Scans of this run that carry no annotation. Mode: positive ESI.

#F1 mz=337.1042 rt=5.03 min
ProductMz	rel_int
84.9631	0.215
124.1061	0.193
165.0935	0.207
174.9628	0.215
217.0319	0.274
247.0893	0.193
256.9208	0.126
270.8694	0.111
291.1942	0.185
292.9060	0.141
297.3639	0.259
301.9385	0.067
308.9095	0.156
313.1240	0.237
322.0995	0.119
335.2225	0.119
337.1039	1.000

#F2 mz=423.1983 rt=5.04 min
ProductMz	rel_int
116.0847	0.246
117.0911	0.157
173.1499	0.157
194.1958	0.164
215.1671	0.172
241.1062	0.187
260.9103	0.224
271.1546	0.172
288.9116	0.164
314.8426	0.231
324.8037	0.224
329.1790	0.187
351.8461	0.164
373.1683	0.194
387.8910	0.202
397.0160	0.224
406.0305	0.179
407.2754	0.187
407.3057	0.202
408.2768	0.164
421.2776	0.284
423.1988	1.000

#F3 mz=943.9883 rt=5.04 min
ProductMz	rel_int
223.1028	0.109
227.0915	0.167
259.1472	0.179
261.1130	0.135
327.0723	0.160
356.2791	0.115
413.5044	0.282
423.1495	0.122
462.2165	0.122
497.0232	0.160
524.4338	0.109
612.0895	0.141
651.3824	0.109
658.6607	0.122
692.6365	0.154
704.0300	0.147
755.6545	0.115
837.9996	0.122
841.5142	0.147
884.4044	0.135
911.2501	0.147
943.9960	1.000

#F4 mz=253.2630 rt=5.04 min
ProductMz	rel_int
111.0762	0.172
166.0724	0.194
187.0201	0.119
196.2061	0.134
211.9744	0.216
219.1818	0.045
232.9448	0.097
234.9338	0.172
234.9538	0.187
245.1523	0.231
247.0799	0.127
253.2620	1.000

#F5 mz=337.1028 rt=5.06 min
ProductMz	rel_int
96.0878	0.243
129.0895	0.188
159.1127	0.160
165.0912	0.153
211.2043	0.215
224.9065	0.174
263.8948	0.333
264.0630	0.188
266.8372	0.160
272.8268	0.111
292.9475	0.201
303.1168	0.188
329.8919	0.194
330.9236	0.194
337.1055	1.000

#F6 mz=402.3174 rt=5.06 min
ProductMz	rel_int
141.1305	0.151
147.1191	0.187
162.0578	0.158
177.1192	0.137
208.0298	0.151
212.8398	0.201
213.0606	0.144
216.1091	0.180
229.1825	0.187
274.8503	0.266
326.2307	0.209
338.1977	0.115
340.3179	0.187
344.7777	0.252
346.9851	0.209
357.1411	0.158
360.9146	0.180
383.3007	0.194
384.0146	0.158
400.3035	0.187
400.6838	0.187
402.3213	1.000

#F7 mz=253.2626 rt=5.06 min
ProductMz	rel_int
127.0813	0.182
144.9772	0.161
154.0294	0.197
179.0859	0.139
225.0439	0.146
228.9293	0.190
231.9312	0.204
234.0834	0.212
234.9129	0.161
234.9450	0.182
236.0100	0.146
239.9330	0.241
245.0374	0.146
253.2628	1.000

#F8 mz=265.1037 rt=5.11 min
ProductMz	rel_int
109.0624	0.186
205.0647	0.114
225.1126	0.229
231.0979	0.150
243.1147	0.193
247.1180	0.157
251.8520	0.114
253.0702	0.214
255.0732	0.257
265.1033	1.000

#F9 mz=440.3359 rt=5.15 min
ProductMz	rel_int
95.0873	0.025
135.1156	0.029
144.1031	0.028
145.0561	0.025
147.1179	0.035
152.1197	0.023
167.1418	0.027
195.1796	0.022
236.9775	0.026
244.8563	0.031
279.2380	0.038
280.2379	0.024
283.1960	0.033
338.2999	0.022
381.1977	0.024
416.8768	0.025
430.8781	0.023
433.7560	0.027
436.5060	0.027
437.2178	0.023
438.3238	0.041
440.3367	1.000

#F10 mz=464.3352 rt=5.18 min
ProductMz	rel_int
93.0686	0.103
97.0664	0.103
99.0780	0.146
144.1009	0.123
145.1115	0.123
147.0829	0.111
169.1201	0.111
171.1175	0.111
190.1244	0.115
197.1379	0.134
201.1256	0.126
217.1468	0.107
219.1764	0.130
228.1273	0.126
273.1677	0.115
291.1506	0.107
322.1789	0.107
332.8755	0.107
350.9957	0.130
351.8693	0.107
462.3271	0.149
464.3380	1.000

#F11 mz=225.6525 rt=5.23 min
ProductMz	rel_int
139.1078	0.259
173.1186	0.315
184.9887	0.204
197.0482	0.259
205.1404	0.343
214.1454	1.000
214.2627	0.204
215.0399	0.102
215.1596	0.324
218.1866	0.065
223.1547	0.343
223.2845	0.213

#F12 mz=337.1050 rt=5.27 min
ProductMz	rel_int
136.1220	0.135
162.1335	0.120
177.0605	0.125
185.0454	0.168
220.9958	0.183
224.8941	0.125
230.8644	0.091
246.0886	0.082
253.1267	0.096
267.2499	0.067
268.2699	0.091
295.1051	0.144
311.1572	0.096
313.8892	0.101
316.0840	0.096
335.1823	0.087
335.2196	0.091
337.1039	1.000

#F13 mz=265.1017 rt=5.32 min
ProductMz	rel_int
107.0851	0.129
114.0617	0.241
169.0835	0.112
202.0724	0.138
206.9365	0.328
211.8759	0.216
231.0430	0.078
241.1031	0.198
247.0205	0.198
248.9020	0.164
252.9430	0.181
265.1035	1.000

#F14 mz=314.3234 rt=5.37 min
ProductMz	rel_int
99.0818	0.057
105.0352	0.161
141.0901	0.087
148.9580	0.057
149.0261	0.099
149.0598	1.000
150.0659	0.139
197.1544	0.052
215.0095	0.077
227.0767	0.054
241.0971	0.049
259.0417	0.040
266.1769	0.045
268.2623	0.431
269.2365	0.057
269.2653	0.205
270.2733	0.067
288.9253	0.047
293.0938	0.067
296.0468	0.054
296.2456	0.052
312.3283	0.067

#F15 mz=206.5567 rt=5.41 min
ProductMz	rel_int
105.0340	1.000
160.9908	0.200
170.9606	0.124
178.9983	0.219
179.9979	0.129
182.9893	0.090
186.0570	0.190
195.0428	0.186
197.0085	0.238

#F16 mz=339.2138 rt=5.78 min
ProductMz	rel_int
121.1030	0.155
162.0550	0.097
197.1124	0.097
223.1178	0.048
231.2096	0.116
237.1062	0.116
247.2085	0.053
269.1418	0.068
275.1901	0.145
277.1725	0.111
278.9126	0.092
302.1706	0.116
304.2269	0.111
310.8343	0.101
321.2711	0.087
323.0906	0.097
323.2732	0.150
333.8786	0.082
336.7449	0.155
337.1073	0.116
337.1945	0.106
339.2126	1.000

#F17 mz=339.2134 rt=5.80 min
ProductMz	rel_int
97.0977	0.109
131.0039	0.065
155.0196	0.109
207.0228	0.060
208.9643	0.129
228.0894	0.089
233.1033	0.109
305.1115	0.093
310.6696	0.056
310.9962	0.073
316.6726	0.125
319.1048	0.065
327.0512	0.181
327.1953	0.153
337.0723	0.137
337.1098	0.250
337.2281	0.097
339.2149	1.000

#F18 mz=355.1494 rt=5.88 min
ProductMz	rel_int
142.9271	0.136
144.9388	0.119
160.9493	0.107
171.1409	0.082
245.2265	0.119
252.0290	0.103
253.2110	0.165
261.2390	0.111
275.2004	0.136
291.2083	0.095
293.2101	0.086
296.2958	0.136
311.2105	0.119
315.1507	0.095
331.1917	0.202
335.1721	0.095
337.2316	0.103
339.3010	0.099
353.1031	0.140
353.1531	0.144
353.3062	0.086
355.1525	1.000

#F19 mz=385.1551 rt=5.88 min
ProductMz	rel_int
187.0586	0.242
195.1242	0.283
233.1733	0.225
243.1707	0.442
260.1554	0.225
261.1689	0.450
263.0802	0.217
269.1519	0.225
269.1768	0.217
279.1591	0.275
287.1888	0.325
305.2047	0.267
313.1669	0.258
328.8907	0.225
332.8537	0.225
349.1284	0.300
366.2726	0.300
367.1002	0.258
367.1453	0.858
368.1485	0.283
369.1494	0.267
385.1576	1.000

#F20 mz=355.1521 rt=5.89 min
ProductMz	rel_int
91.0527	0.264
111.0784	0.292
127.1126	0.123
142.9365	0.198
165.1653	0.170
177.1588	0.132
180.1827	0.226
199.1335	0.255
216.1529	0.264
261.2227	0.141
263.2444	0.283
264.8271	0.198
275.1869	0.321
288.9220	0.189
296.2869	0.217
308.9133	0.226
338.1608	0.208
352.8521	0.113
353.1613	0.349
353.2033	0.208
353.2824	0.160
355.1522	1.000

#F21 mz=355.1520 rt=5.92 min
ProductMz	rel_int
151.1388	0.587
197.1796	0.254
219.2085	0.095
237.1492	0.302
242.2674	0.476
245.2288	0.778
263.2414	0.397
276.9273	0.095
296.2936	0.397
324.2227	0.095
353.1568	0.286
353.1812	0.444
353.2336	0.365
355.1474	1.000

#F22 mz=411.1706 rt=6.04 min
ProductMz	rel_int
223.1352	0.190
243.1606	0.274
259.1475	0.156
261.1852	0.235
269.1731	0.173
287.1910	0.246
305.2051	0.307
306.2066	0.184
311.1891	0.168
313.2055	0.168
331.2121	0.693
332.2224	0.179
333.3058	0.173
334.2681	0.162
349.2277	0.291
358.6515	0.201
363.2864	0.168
367.8938	0.168
392.1900	0.162
393.1565	0.486
407.0909	0.235
411.1708	1.000

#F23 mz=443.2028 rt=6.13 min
ProductMz	rel_int
101.0718	0.043
114.0934	0.069
150.0168	0.069
222.9478	0.065
238.0972	0.052
244.1800	0.084
262.1917	0.045
271.1870	0.075
281.0045	0.047
319.2105	0.065
328.1821	0.073
333.9434	0.075
363.2514	0.062
373.1600	0.060
381.2552	0.058
396.8369	0.047
407.8537	0.075
428.8375	0.047
429.8443	0.075
438.1584	0.054
439.1736	0.054
443.2029	1.000

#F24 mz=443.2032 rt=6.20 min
ProductMz	rel_int
107.0687	0.111
133.0793	0.066
134.0830	0.057
177.1124	0.068
195.1192	0.062
203.0080	0.055
287.1917	0.057
291.0656	0.062
304.1716	0.057
359.2273	0.064
363.3101	0.389
363.3589	0.062
364.3131	0.060
381.2672	0.055
382.2819	0.055
402.1919	0.066
407.3283	0.062
419.1711	0.079
420.1650	0.057
441.1848	0.096
441.2542	0.066
443.2038	1.000

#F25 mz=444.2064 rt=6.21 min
ProductMz	rel_int
85.0991	0.089
89.0618	0.074
133.0496	0.074
134.0876	0.164
142.9388	0.082
169.1972	0.166
177.0900	0.064
195.1250	0.220
213.2176	0.077
362.1830	0.064
363.3092	1.000
364.2629	0.074
364.3141	0.240
365.3165	0.110
407.2238	0.064
417.1130	0.079
419.1709	0.141
432.8153	0.074
438.1973	0.069
441.1830	0.069
442.2838	0.069
444.2101	0.225

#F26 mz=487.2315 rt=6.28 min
ProductMz	rel_int
85.1046	0.054
97.1055	0.043
133.0844	0.114
169.0526	0.054
177.1095	0.094
179.0698	0.041
195.0573	0.046
239.1517	0.068
241.1498	0.041
257.2486	0.065
283.1559	0.046
301.1572	0.045
302.2815	0.054
363.3017	0.043
383.2695	0.045
383.2938	0.041
407.2810	0.075
407.3374	0.535
408.3367	0.134
469.7616	0.065
485.2358	0.061
487.2313	1.000

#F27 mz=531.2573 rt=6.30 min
ProductMz	rel_int
89.0608	0.041
133.0854	0.059
142.9389	0.033
183.1757	0.040
213.1390	0.044
243.1362	0.038
251.0086	0.039
251.8676	0.034
253.1334	0.034
257.2513	0.042
335.8503	0.047
361.2321	0.033
377.4627	0.034
407.2730	0.033
411.3272	0.084
412.3030	0.042
423.1950	0.034
451.2969	0.066
452.3764	0.045
529.2482	0.036
529.3168	0.072
531.2577	1.000

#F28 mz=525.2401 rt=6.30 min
ProductMz	rel_int
171.0288	0.119
189.0137	0.103
189.0395	0.103
227.2089	0.113
243.1615	0.271
244.1402	0.106
248.8363	0.116
261.1730	0.189
269.1768	0.281
279.1855	0.149
287.1863	0.281
294.1586	0.106
331.2125	0.142
350.2234	0.106
420.2697	0.169
445.2854	0.583
446.2845	0.139
469.4811	0.119
522.5967	0.156
523.3378	0.113
523.6042	0.308
525.2365	1.000

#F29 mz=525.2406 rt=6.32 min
ProductMz	rel_int
127.1485	0.069
145.0201	0.073
187.0338	0.071
189.0435	0.091
207.0513	0.069
227.2040	0.122
243.1621	0.106
277.1010	0.082
287.1904	0.146
288.1980	0.071
328.8433	0.086
331.2086	0.170
375.2411	0.135
378.7792	0.075
401.2606	0.100
402.2594	0.095
445.2789	0.327
446.2849	0.077
522.3066	0.124
522.6054	0.091
523.6020	0.177
525.2382	1.000

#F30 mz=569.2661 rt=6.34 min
ProductMz	rel_int
207.0538	0.078
225.1474	0.074
233.0681	0.151
251.0802	0.107
259.0930	0.074
277.1011	0.120
305.1969	0.069
313.2935	0.065
331.2117	0.084
332.2142	0.063
335.2374	0.069
355.2014	0.063
356.1591	0.069
357.2393	0.065
358.2292	0.069
377.8187	0.061
401.2559	0.084
445.2829	0.111
476.8235	0.065
485.0384	0.067
489.3089	0.223
569.2662	1.000

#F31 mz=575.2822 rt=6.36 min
ProductMz	rel_int
177.1107	0.019
195.0569	0.024
241.1152	0.022
265.0958	0.034
291.1667	0.022
297.2331	0.019
306.1328	0.019
317.2497	0.019
327.1765	0.022
411.1626	0.026
418.8993	0.021
455.3338	0.096
456.3304	0.040
457.3282	0.040
471.3279	0.021
483.9854	0.030
495.3185	0.034
495.3920	0.089
496.3923	0.035
571.2590	0.020
573.2980	0.021
575.2828	1.000

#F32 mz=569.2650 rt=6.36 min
ProductMz	rel_int
114.0914	0.089
117.0888	0.101
189.0442	0.157
199.1219	0.063
207.0545	0.066
231.0488	0.063
233.0719	0.126
239.1279	0.073
243.1681	0.075
251.0781	0.091
262.0338	0.066
313.2047	0.068
349.1129	0.082
375.2486	0.066
401.2346	0.112
445.2883	0.115
446.2812	0.084
489.3059	0.204
490.3167	0.105
522.1874	0.087
537.0083	0.077
569.2653	1.000

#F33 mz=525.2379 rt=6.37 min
ProductMz	rel_int
189.0408	0.105
223.1442	0.147
233.0327	0.105
239.1710	0.120
243.1622	0.116
251.0806	0.109
269.1765	0.120
270.3089	0.112
287.1875	0.233
347.3106	0.105
369.9740	0.109
375.2337	0.283
401.2539	0.178
445.2884	0.229
463.3048	0.128
464.2992	0.120
481.2117	0.112
488.9267	0.151
522.5940	0.477
523.3348	0.109
523.6019	0.275
525.2405	1.000

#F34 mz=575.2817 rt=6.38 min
ProductMz	rel_int
117.0909	0.046
127.0181	0.046
142.9981	0.051
175.1312	0.054
193.0373	0.059
261.1738	0.046
264.1366	0.043
327.2075	0.062
358.3453	0.068
370.1693	0.042
383.2800	0.049
455.3370	0.150
471.3329	0.040
472.3366	0.040
480.5128	0.042
485.3312	0.070
495.3174	0.071
495.3937	0.116
496.3893	0.088
518.1495	0.040
573.2575	0.043
575.2834	1.000

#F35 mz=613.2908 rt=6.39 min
ProductMz	rel_int
189.0385	0.106
225.1571	0.082
231.0578	0.079
233.0767	0.235
244.1676	0.082
251.0396	0.068
251.0799	0.106
287.1909	0.079
326.9135	0.103
331.2049	0.074
401.2593	0.106
445.2840	0.177
481.2159	0.071
489.3038	0.135
490.3368	0.082
512.7465	0.082
518.3535	0.079
531.3469	0.071
533.3329	0.306
590.0165	0.088
595.5731	0.088
613.2903	1.000

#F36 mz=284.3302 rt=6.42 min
ProductMz	rel_int
85.0990	0.124
94.0760	0.155
129.0961	0.193
181.1650	0.118
195.1907	0.143
223.2427	0.143
231.9278	0.186
247.9416	0.037
250.2140	0.168
284.3300	1.000

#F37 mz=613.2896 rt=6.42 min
ProductMz	rel_int
189.0449	0.235
190.0444	0.252
207.0569	0.209
231.0552	0.296
233.0706	0.843
241.1589	0.313
277.0887	0.287
298.9011	0.287
318.6599	0.356
321.1211	0.287
332.2104	0.217
332.8350	0.339
370.2466	0.261
435.3873	0.244
445.2367	0.226
463.2534	0.261
533.3333	0.304
534.3127	0.235
534.3516	0.235
561.5768	0.270
581.3568	0.226
613.2953	1.000

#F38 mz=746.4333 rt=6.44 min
ProductMz	rel_int
233.0670	0.069
234.0737	0.058
303.1715	0.065
305.1651	0.054
371.1396	0.060
401.2491	0.060
467.3727	0.058
522.2012	0.058
562.6008	0.090
613.2946	0.056
622.3919	0.054
631.4430	0.092
649.4457	1.000
649.9343	0.071
650.3837	0.086
650.4518	0.376
665.4091	0.062
665.4601	0.084
666.3697	0.069
666.4274	0.054
729.4181	0.054
730.5848	0.056

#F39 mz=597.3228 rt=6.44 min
ProductMz	rel_int
205.1156	0.215
239.0880	0.147
303.1472	0.158
303.2512	0.119
327.0109	0.124
374.1112	0.147
381.1584	0.169
449.7608	0.169
456.2458	0.203
461.9937	0.141
495.3949	0.130
496.3927	0.124
509.0332	0.124
509.2984	0.130
510.2624	0.130
517.3702	1.000
518.3754	0.576
519.3785	0.136
522.6473	0.130
572.9931	0.153
595.3806	0.723
595.7242	0.124

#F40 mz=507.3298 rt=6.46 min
ProductMz	rel_int
125.0595	0.162
171.0673	0.218
249.0994	0.204
257.1022	0.190
295.2003	0.275
353.0043	0.141
355.2154	0.148
374.3494	0.134
377.2603	0.176
422.2233	0.134
429.2935	0.380
429.3199	0.444
430.3162	0.218
430.7736	0.141
431.3276	0.211
444.2318	0.169
470.7923	0.169
471.9986	0.190
485.0588	0.141
505.1489	0.176
505.3158	0.190
507.3278	1.000

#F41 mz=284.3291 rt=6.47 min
ProductMz	rel_int
89.0605	0.124
113.0704	0.153
113.9828	0.135
157.1213	0.218
181.1887	0.171
205.1209	0.129
221.1879	0.124
239.9413	0.171
240.2278	0.141
245.1237	0.135
249.2252	0.118
249.9394	0.182
266.2476	0.094
266.9435	0.194
267.1680	0.106
268.1194	0.177
284.3280	1.000

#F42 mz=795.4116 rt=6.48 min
ProductMz	rel_int
87.0442	0.073
107.0498	0.080
161.1154	0.060
328.1387	0.070
345.0649	0.063
483.2886	0.085
500.7320	0.068
509.9406	0.080
532.2604	0.068
663.3084	0.080
675.4565	0.073
675.5716	0.090
676.4709	0.161
677.4467	0.073
693.5021	0.068
694.4826	0.166
695.4833	0.143
697.4812	0.063
739.5305	0.065
763.4908	0.070
792.5579	0.063
795.4115	1.000

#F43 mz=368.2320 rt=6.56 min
ProductMz	rel_int
89.0589	0.265
157.1193	0.245
191.0596	0.245
202.0160	0.150
206.0267	0.163
207.0456	0.136
221.1353	0.163
231.0903	0.163
249.1034	0.150
268.2572	0.218
272.1297	0.129
283.1593	0.184
287.1105	0.170
306.3565	0.041
307.1483	0.150
310.8766	0.156
327.0583	0.299
328.0855	0.143
329.1541	0.116
347.1902	0.170
348.8905	0.170
368.2312	1.000

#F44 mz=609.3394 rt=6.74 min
ProductMz	rel_int
200.9559	0.178
226.9448	0.259
231.8340	0.156
295.2389	0.185
296.8356	0.163
337.1033	0.185
339.2274	0.133
377.2770	0.163
385.1038	0.193
386.8566	0.185
409.2194	0.170
430.1180	0.178
468.1918	0.163
487.3633	0.156
495.0855	0.274
541.8522	0.244
542.4225	0.252
606.2214	0.141
606.8787	0.141
607.1436	0.185
607.3271	0.170
609.3394	1.000

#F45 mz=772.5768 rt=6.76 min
ProductMz	rel_int
78.0412	0.071
99.0812	0.125
115.0730	0.068
157.1232	0.356
158.1260	0.125
175.1266	0.083
176.1235	0.083
215.1678	0.105
229.8522	0.085
273.1974	0.066
275.1903	0.074
314.1614	0.085
364.8332	0.074
523.3771	0.071
563.3344	0.091
665.4666	0.066
735.4794	0.140
755.1740	0.085
755.5294	0.071
755.5631	0.071
770.4094	0.083
772.5759	1.000

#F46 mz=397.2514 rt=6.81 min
ProductMz	rel_int
161.1233	0.702
163.9236	0.667
173.0555	0.474
198.9956	0.456
203.0995	0.526
210.0737	0.579
232.1355	0.404
269.1055	0.544
289.1316	0.421
307.1444	0.526
307.8882	0.562
339.2661	1.000
346.8768	0.562
347.1736	0.790
351.2187	0.421
365.7422	0.474
366.8933	0.421
368.8145	0.404
374.2268	0.491
376.2289	0.702
393.2631	0.456
397.2520	0.947

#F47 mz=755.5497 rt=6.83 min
ProductMz	rel_int
99.0803	0.363
100.0812	0.089
115.0732	0.130
117.0904	0.468
157.1221	1.000
157.1588	0.097
158.1263	0.105
175.1316	0.277
215.1646	0.612
216.1692	0.186
233.1734	0.244
273.2030	0.271
274.2066	0.111
291.2135	0.136
292.2277	0.136
293.3147	0.091
349.2592	0.194
350.2635	0.083
367.2581	0.083
461.2701	0.102
465.3552	0.091
755.5471	0.277

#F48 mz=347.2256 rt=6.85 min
ProductMz	rel_int
145.0678	0.106
153.0665	0.096
155.0389	0.082
165.0913	0.096
173.0455	0.204
173.0867	0.093
174.0879	0.098
191.0555	0.122
203.1113	0.430
204.1154	0.090
229.0757	0.077
231.0939	0.080
232.1313	0.247
249.1010	0.080
261.1447	0.082
287.1206	0.085
289.1316	0.255
307.1448	0.180
318.2040	0.096
318.7161	0.085
331.3009	0.088
347.2284	1.000

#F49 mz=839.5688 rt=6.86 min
ProductMz	rel_int
134.0964	0.104
350.9384	0.068
353.9405	0.104
381.1890	0.076
427.8070	0.084
454.0106	0.124
468.2637	0.072
483.1004	0.092
509.9811	0.084
617.0253	0.072
635.3739	0.112
675.7270	0.068
677.4788	0.068
719.6230	0.112
722.9819	0.092
753.1317	0.124
793.5059	0.076
794.5328	0.084
795.4986	0.072
801.4297	0.068
805.0137	0.100
839.5690	1.000

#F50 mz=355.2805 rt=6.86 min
ProductMz	rel_int
115.1146	0.244
118.0951	0.193
119.0883	0.156
185.9972	0.170
188.0261	0.148
188.9091	0.185
207.0250	0.185
209.0385	0.230
211.0212	0.148
221.0399	0.170
231.0365	0.207
238.8599	0.163
245.2236	0.148
247.0432	0.200
290.0937	0.185
307.1007	0.230
331.2980	0.222
331.8831	0.193
349.1292	0.333
353.1558	0.170
353.1804	0.215
355.2758	1.000

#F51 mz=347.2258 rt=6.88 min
ProductMz	rel_int
173.0320	0.089
174.0892	0.107
191.0561	0.071
202.1261	0.074
203.1099	0.386
230.1357	0.083
231.1459	0.131
232.1295	0.098
233.1333	0.095
247.0924	0.077
249.0992	0.193
251.1661	0.095
263.1475	0.095
266.8399	0.107
271.1218	0.080
278.8957	0.089
289.1318	0.157
290.1293	0.086
301.0636	0.074
305.1268	0.080
307.1422	0.154
347.2282	1.000

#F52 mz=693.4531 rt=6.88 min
ProductMz	rel_int
230.0421	0.122
292.0784	0.138
364.3040	0.079
371.8690	0.143
421.1935	0.085
424.0553	0.116
438.9806	0.138
523.1849	0.085
565.0601	0.085
615.5085	0.132
633.0178	0.063
635.0486	0.085
667.5375	0.116
672.2485	0.090
673.7158	0.127
681.7101	0.063
685.5267	0.069
688.5229	0.069
689.8979	0.127
690.4368	0.085
690.5206	0.101
693.4548	1.000

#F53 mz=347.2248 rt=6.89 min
ProductMz	rel_int
145.0706	0.080
164.0947	0.103
174.0932	0.108
191.0659	0.067
203.1114	0.093
204.1189	0.057
213.0809	0.064
222.1315	0.067
228.1284	0.057
232.1266	0.090
233.1336	0.069
245.1120	0.057
249.0969	0.167
256.8700	0.085
261.1487	0.067
268.8316	0.057
271.1844	0.064
307.1417	0.072
322.1679	0.062
326.9323	0.113
329.1884	0.077
347.2269	1.000

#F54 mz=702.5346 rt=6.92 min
ProductMz	rel_int
133.0863	0.204
175.0948	0.211
177.1077	0.197
183.2108	0.218
184.0771	0.282
221.1324	0.268
265.0477	0.162
271.2928	0.141
321.1001	0.197
328.2192	0.190
338.1171	0.134
351.2231	0.176
428.2081	0.162
465.8208	0.253
482.6995	0.169
515.3397	0.169
663.3877	0.155
685.4933	0.155
686.5027	0.239
699.9473	0.155
700.9539	0.169
702.5392	1.000

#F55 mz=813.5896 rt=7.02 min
ProductMz	rel_int
99.0812	0.250
115.0761	0.173
117.0928	0.124
156.9145	0.057
157.1215	1.000
158.1235	0.071
159.1389	0.050
175.1320	0.279
215.1342	0.075
215.1640	0.583
231.1520	0.059
233.1514	0.065
233.1750	0.240
273.2063	0.166
291.2159	0.107
292.2161	0.100
331.2498	0.084
349.2605	0.100
407.2993	0.074
463.3219	0.054
505.3873	0.053
813.5825	0.104

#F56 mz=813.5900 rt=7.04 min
ProductMz	rel_int
99.0809	0.282
101.0956	0.085
115.0759	0.110
117.0918	0.243
157.1232	1.000
158.1248	0.118
159.1375	0.091
175.1340	0.140
177.1431	0.047
215.1651	0.448
216.1673	0.086
231.1589	0.066
233.1749	0.240
235.1872	0.055
273.2066	0.121
291.2189	0.068
331.2464	0.070
349.2612	0.116
367.2705	0.073
465.3395	0.047
811.5591	0.040
813.5905	0.125

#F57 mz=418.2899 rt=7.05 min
ProductMz	rel_int
75.9253	0.327
81.0295	0.500
89.0609	0.318
99.0814	0.664
100.0855	0.282
101.0962	0.527
115.0755	0.300
117.0507	0.264
117.0920	0.582
157.1235	1.000
173.1136	0.282
175.1339	0.455
206.1384	0.400
215.1600	0.473
227.2661	0.273
233.1772	0.536
234.1861	0.291
235.1603	0.318
244.7974	0.255
309.2278	0.464
371.2403	0.273
411.2750	0.373

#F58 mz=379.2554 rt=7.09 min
ProductMz	rel_int
81.0229	0.408
89.0618	0.479
173.1580	0.380
177.1111	0.380
183.2054	0.310
195.0545	0.253
229.0678	0.296
232.1312	0.591
271.2664	0.366
291.1436	0.253
308.1438	0.380
311.2524	0.310
318.1413	0.282
351.1526	0.338
361.2700	0.183
365.1717	0.310
371.2323	0.549
376.7450	0.549
377.2560	0.451
377.3351	0.282
377.7549	0.408
379.2575	1.000

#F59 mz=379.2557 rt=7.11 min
ProductMz	rel_int
85.1027	0.233
154.0689	0.167
180.9026	0.167
203.1129	0.250
204.1189	0.167
205.1045	0.292
232.1070	0.167
245.1058	0.208
273.1590	0.233
289.1219	0.167
290.1353	0.192
293.1212	0.175
326.7775	0.183
330.8871	0.233
332.8244	0.167
351.1633	0.225
376.7450	0.750
377.2513	0.608
377.3390	0.167
377.6911	0.183
377.7425	0.558
379.2601	1.000

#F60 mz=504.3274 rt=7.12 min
ProductMz	rel_int
89.0603	0.096
97.1056	0.057
117.0926	0.074
171.1148	0.055
239.1469	0.057
254.1356	0.062
285.2792	0.082
301.0882	0.057
309.2320	0.057
334.1882	0.074
389.8550	0.062
393.1532	0.060
395.2283	0.148
401.7366	0.064
419.2509	0.057
498.3523	0.064
501.3183	0.092
501.8338	0.113
501.8840	0.078
502.3383	0.068
502.3951	0.072
504.3274	1.000

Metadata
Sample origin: Homo sapiens
Acquired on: maXis
Preparation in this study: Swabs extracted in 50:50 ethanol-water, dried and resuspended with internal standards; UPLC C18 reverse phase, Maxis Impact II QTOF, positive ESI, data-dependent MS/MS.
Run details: method: reverse phase C18, positive ESI, Maxis Impact II; material: skin swab, armpit; clinical group: healthy; time: Week 6
Title: Lululemon clothes study
